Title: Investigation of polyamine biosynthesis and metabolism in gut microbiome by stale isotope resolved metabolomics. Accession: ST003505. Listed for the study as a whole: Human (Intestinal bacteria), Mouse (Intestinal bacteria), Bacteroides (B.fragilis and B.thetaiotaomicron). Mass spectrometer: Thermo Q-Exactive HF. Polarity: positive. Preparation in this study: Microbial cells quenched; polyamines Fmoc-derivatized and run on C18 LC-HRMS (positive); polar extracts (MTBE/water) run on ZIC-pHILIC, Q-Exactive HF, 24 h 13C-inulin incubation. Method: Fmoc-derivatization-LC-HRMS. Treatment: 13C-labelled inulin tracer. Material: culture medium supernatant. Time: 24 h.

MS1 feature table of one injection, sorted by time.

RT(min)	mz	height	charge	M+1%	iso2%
3.92	291.1536	1.9e6	-	-	-
3.92	104.0498	2.2e6	-	-	-
3.92	183.1127	1.4e6	-	-	-
3.92	213.1503	7.9e5	-	-	-
3.92	211.1523	7.1e5	1	13	-
3.92	183.1490	6.0e5	1	13	-
3.93	212.1413	8.9e5	-	-	-
3.93	279.1700	1.0e6	1	19	-
3.93	100.0760	7.4e5	-	-	-
3.93	243.1125	6.3e5	1	19	-
3.94	155.1177	5.1e5	-	-	-
3.95	130.0079	8.2e5	-	-	-
3.96	149.0447	5.4e5	-	-	-
3.97	139.1116	1.4e6	-	-	-
3.97	102.1280	9.0e5	-	-	-
3.97	379.2089	5.3e5	2	41	-
3.98	80.0500	1.0e6	-	-	-
3.98	195.1126	5.2e5	-	-	-
3.99	81.0704	2.2e6	-	-	-
3.99	79.0548	1.8e6	-	-	-
3.99	459.2794	6.5e5	1	21	-
4.00	128.1070	1.0e6	-	-	-
4.01	102.1280	1.0e6	-	-	-
4.02	136.0214	1.7e6	-	-	-
4.02	372.2221	1.5e6	1	17	-
4.02	426.2017	9.2e5	1	26	-
4.03	114.0915	2.8e6	-	-	-
4.03	130.0079	7.8e5	-	-	-
4.03	332.8710	5.1e5	-	-	-
4.03	312.1259	8.4e5	1	21	-
4.03	123.0442	5.1e5	-	-	-
4.04	199.1439	1.2e6	1	12	-
4.04	178.0860	7.8e5	1	17	-
4.04	130.0685	6.3e5	-	-	-
4.05	287.1134	2.1e6	1	24	12
4.05	101.0964	1.6e6	-	-	-
4.05	170.1173	1.6e6	-	-	-
4.05	137.1323	8.0e5	-	-	-
4.05	142.1225	5.0e5	1	15	-
4.05	157.0970	5.4e5	1	14	-
4.06	211.1523	7.1e5	1	13	-
4.06	312.1492	6.7e5	-	-	-
4.07	152.0107	1.6e6	-	-	-
4.07	212.0139	1.0e6	-	-	-
4.07	238.1070	1.9e6	1	14	-
4.07	228.0176	1.4e6	1	20	15
4.07	220.0965	1.0e6	1	13	-
4.07	150.0265	9.9e5	-	-	-
4.07	176.0704	7.3e5	1	12	-
4.08	148.0391	2.7e6	1	7	-
4.08	230.0245	2.1e6	1	6	15
4.08	150.0040	1.2e6	1	18	13
4.08	80.0500	1.0e6	-	-	-
4.08	210.0074	6.9e5	1	22	17
4.09	273.0576	9.6e5	-	-	-
4.09	271.0509	1.5e6	-	-	-
4.10	269.0442	5.1e5	-	-	-
4.11	81.0704	2.2e6	-	-	-
4.11	136.0214	1.5e6	-	-	-
4.12	277.1543	1.8e6	1	17	-
4.12	139.1116	1.5e6	-	-	-
4.14	520.3322	2.5e6	1	26	5
4.14	149.0448	6.2e5	-	-	-
4.15	135.1167	1.2e6	-	-	-
4.16	79.0548	1.8e6	-	-	-
4.16	231.1159	1.7e6	1	10	-
4.16	183.1126	1.1e6	1	13	-
4.16	357.2139	2.9e6	2	45	-
4.16	213.1593	9.2e5	1	12	-
4.17	130.0651	6.2e5	-	-	-
4.18	136.0214	1.7e6	-	-	-
4.18	294.1727	1.0e6	-	-	-
4.19	81.0704	2.1e6	-	-	-
4.20	108.0527	1.0e6	-	-	-
4.20	175.0864	6.5e5	1	15	-
4.21	80.0500	1.1e6	-	-	-
4.22	135.0439	8.0e5	-	-	-
4.22	130.0651	8.0e5	1	10	-
4.22	95.0859	6.6e5	-	-	-
4.22	81.0704	2.2e6	-	-	-
4.23	118.0652	5.9e5	-	-	-
4.24	416.2483	1.3e6	1	23	-
4.24	120.0389	7.0e5	-	-	-
4.24	149.0447	6.2e5	-	-	-
4.26	89.0601	2.9e6	-	-	-
4.26	564.3582	1.3e6	1	30	-
4.27	299.0877	5.9e5	-	-	-
4.27	153.1020	5.8e5	-	-	-
4.28	156.1379	1.6e6	-	-	-
4.28	198.1759	6.7e5	-	-	-
4.29	203.1467	2.8e6	-	-	-
4.29	128.1157	2.8e6	-	-	-
4.29	187.1518	1.9e6	-	-	-
4.29	304.1908	1.7e6	-	-	-
4.29	326.2633	1.4e6	-	-	-
4.29	162.1210	1.1e6	-	-	-
4.29	299.2355	9.6e5	-	-	-
4.29	158.1536	9.0e5	-	-	-
4.29	202.1433	7.7e5	-	-	-
4.29	328.1285	6.4e5	-	-	-
